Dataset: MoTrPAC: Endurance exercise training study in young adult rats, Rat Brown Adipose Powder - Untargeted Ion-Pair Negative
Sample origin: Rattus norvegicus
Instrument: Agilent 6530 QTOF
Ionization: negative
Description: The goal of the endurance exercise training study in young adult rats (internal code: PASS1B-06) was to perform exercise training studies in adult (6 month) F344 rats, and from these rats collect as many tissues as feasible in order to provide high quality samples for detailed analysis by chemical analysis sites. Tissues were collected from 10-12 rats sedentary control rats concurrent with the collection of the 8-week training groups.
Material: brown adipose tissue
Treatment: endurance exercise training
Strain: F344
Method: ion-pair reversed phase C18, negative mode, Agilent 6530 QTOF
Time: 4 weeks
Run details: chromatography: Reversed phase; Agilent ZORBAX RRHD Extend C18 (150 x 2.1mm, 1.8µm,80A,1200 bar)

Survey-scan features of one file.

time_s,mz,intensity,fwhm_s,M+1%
19,310.203,1.4e4,6,24
20,59.015,2.0e4,11,-
63,583.012,1.1e5,8,-
63,567.036,4.3e4,8,-
66,674.979,1.7e4,3,-
67,141.025,3.1e5,7,6
67,614.966,2.0e5,4,15
67,696.970,1.8e5,7,17
67,598.991,1.8e5,4,16
67,419.000,1.7e5,4,11
67,516.983,1.6e5,4,14
67,712.950,1.6e5,4,19
67,794.958,1.5e5,4,22
67,434.975,1.4e5,4,11
67,778.983,1.2e5,4,20
67,321.017,1.2e5,4,10
67,681.000,1.2e5,4,19
67,630.941,1.1e5,4,15
67,501.008,1.1e5,4,14
67,532.958,1.1e5,4,15
67,336.992,1.1e5,4,9
67,810.932,1.1e5,4,20
67,876.965,1.0e5,4,21
67,892.941,1.0e5,4,23
67,157.000,9.5e4,7,7
67,403.025,9.3e4,4,-
67,974.949,7.9e4,4,28
67,728.924,7.4e4,4,20
67,990.924,6.7e4,4,31
67,860.990,6.4e4,4,22
67,763.007,6.4e4,4,20
67,908.916,6.1e4,4,23
67,305.042,6.0e4,4,12
67,958.973,5.9e4,4,30
67,1072.932,5.2e4,4,40
67,239.009,5.0e4,4,-
67,223.034,4.9e4,4,-
67,1056.956,4.9e4,4,36
67,450.950,4.7e4,4,13
67,665.024,4.5e4,4,-
67,826.907,4.4e4,4,21
67,352.967,4.4e4,4,10
67,1088.905,4.0e4,5,34
67,1154.934,3.7e4,6,37
67,1006.899,3.5e4,4,-
67,1040.980,3.3e4,4,31
67,1170.910,3.2e4,6,42
67,942.998,3.2e4,4,32
67,548.933,2.8e4,4,18
67,845.015,2.8e4,4,-
67,1138.964,2.7e4,4,40
67,1008.899,2.6e4,4,24
67,646.913,2.5e4,6,-
67,924.891,2.3e4,4,19
67,1186.890,2.1e4,5,-
67,1188.892,1.8e4,5,35
67,1122.986,1.8e4,4,-
67,1104.878,1.8e4,5,30
67,744.897,1.7e4,5,-
67,584.019,1.6e4,7,-
67,648.915,1.4e4,4,-
67,254.982,1.4e4,7,-
67,927.022,1.3e4,4,-
67,1022.875,1.2e4,4,-
68,59.018,5.7e4,7,-
68,747.032,2.2e4,4,-
74,145.062,9.3e4,3,-
74,104.036,3.0e4,3,-
74,316.117,2.5e4,3,-
74,131.046,1.3e4,3,-
75,410.127,1.7e5,3,15
75,381.110,7.3e4,4,13
75,821.262,4.0e4,5,-
75,285.113,3.4e4,3,-
75,792.244,2.6e4,3,-
75,917.258,1.8e4,3,-
75,535.141,1.8e4,3,-
76,660.156,7.6e4,3,20
76,1035.200,4.1e4,3,-
76,756.150,3.9e4,4,-
77,499.051,2.0e5,4,14
77,874.095,1.9e5,4,30
77,749.080,1.6e5,4,21
77,999.109,1.4e5,4,-
77,624.066,1.3e5,4,18
77,1124.123,1.1e5,3,-
77,1001.107,5.9e4,4,-
77,631.137,3.9e4,4,-
77,1131.193,3.8e4,4,-
77,79.958,3.7e4,8,-
77,374.037,1.9e4,5,-
77,866.158,1.6e4,4,-
77,1133.194,1.5e4,4,45
77,991.173,1.5e4,4,-
77,1008.177,1.3e4,4,37
77,741.143,1.3e4,4,-
78,124.008,4.3e5,8,3
78,249.023,2.7e5,6,7
78,630.121,1.2e5,4,-
78,880.150,9.4e4,4,35
78,755.135,8.1e4,4,-
78,1005.164,5.4e4,4,58
78,1012.229,1.5e4,4,-
79,505.107,1.3e5,4,-
79,636.177,1.0e5,4,27
79,886.205,7.1e4,4,-
79,892.260,5.4e4,3,-
79,761.190,4.2e4,3,38
79,364.092,3.2e4,6,14
79,507.105,2.3e4,3,-
80,511.162,8.0e4,4,17
80,380.093,3.4e4,5,-
80,773.300,3.0e4,3,33
80,386.147,2.8e4,3,-
80,898.315,2.7e4,4,36
80,767.246,1.9e4,4,-
80,1023.329,1.3e4,3,-
80,255.078,1.3e4,5,-
80,642.231,1.3e4,3,-
81,779.356,1.4e5,3,31
81,88.041,8.6e4,5,5
81,130.063,8.2e4,5,4
81,452.139,3.2e4,4,-
81,367.107,2.9e4,4,-
81,397.117,2.7e4,5,-
81,427.128,2.2e4,4,20
81,654.340,1.6e4,4,-
81,392.202,1.6e4,4,-
81,261.133,1.3e4,4,-
82,595.317,3.2e4,4,-
83,228.082,4.5e4,3,11
83,125.018,3.4e4,4,-
83,457.170,2.9e4,3,-
83,353.096,2.8e4,4,14
84,173.094,1.5e4,5,-
85,369.101,1.8e4,4,-
85,255.111,1.6e4,4,-
86,116.072,4.8e4,7,8
86,140.012,4.6e4,6,-
86,242.080,2.7e4,8,-
86,323.078,1.9e4,5,13
86,299.138,1.7e4,6,12
86,78.960,1.6e4,6,-
104,111.020,1.9e4,8,8
109,148.044,3.0e4,7,7
109,319.077,2.1e4,7,13
110,306.033,1.5e4,10,17
110,230.047,1.5e4,9,10
110,375.134,1.3e4,8,23
115,141.017,1.4e4,23,8
116,234.976,1.5e4,35,11
117,299.007,1.4e4,18,-
123,135.031,1.6e4,12,12
124,217.003,2.6e4,20,9
132,180.067,4.9e4,8,12
132,383.124,1.7e4,8,24
133,333.143,2.6e4,8,18
134,283.164,2.5e4,7,-
137,151.026,6.7e4,13,7
139,370.080,1.3e4,26,-
143,512.227,2.2e4,9,24
143,365.169,1.9e4,11,18
143,130.945,1.9e4,18,18
144,283.164,9.3e4,7,14
144,130.088,5.7e4,7,7
144,430.224,4.8e4,7,21
144,436.242,4.7e4,7,17
144,359.151,2.9e4,10,18
144,589.319,2.8e4,7,24
144,289.185,2.4e4,8,11
144,601.273,1.9e4,7,34
144,377.123,1.7e4,9,22
144,518.246,1.6e4,9,-
144,530.200,1.5e4,9,30
144,380.178,1.5e4,9,16
145,374.158,1.1e5,9,20
145,583.301,2.9e4,7,33
145,448.197,2.7e4,7,29
145,736.378,1.4e4,7,32
145,442.262,1.3e4,7,23
146,243.063,9.6e4,11,11
147,212.091,1.8e4,22,-
147,396.139,1.6e4,12,-
147,441.153,1.5e4,20,-
148,116.929,1.2e5,16,-
148,288.077,1.7e4,25,15
148,117.929,1.4e4,16,-
159,234.976,1.4e4,24,-
160,217.003,2.4e4,19,-
166,980.017,2.7e5,3,21
166,1037.930,1.0e5,3,31
166,982.001,4.6e4,4,44
166,1051.946,1.7e4,3,-
217,267.074,4.5e4,8,15
217,535.155,1.9e4,6,26
218,116.929,4.1e4,9,-
224,245.971,2.4e4,8,19
225,146.046,6.9e4,13,7
225,183.971,2.5e4,6,18
225,331.047,1.9e4,10,12
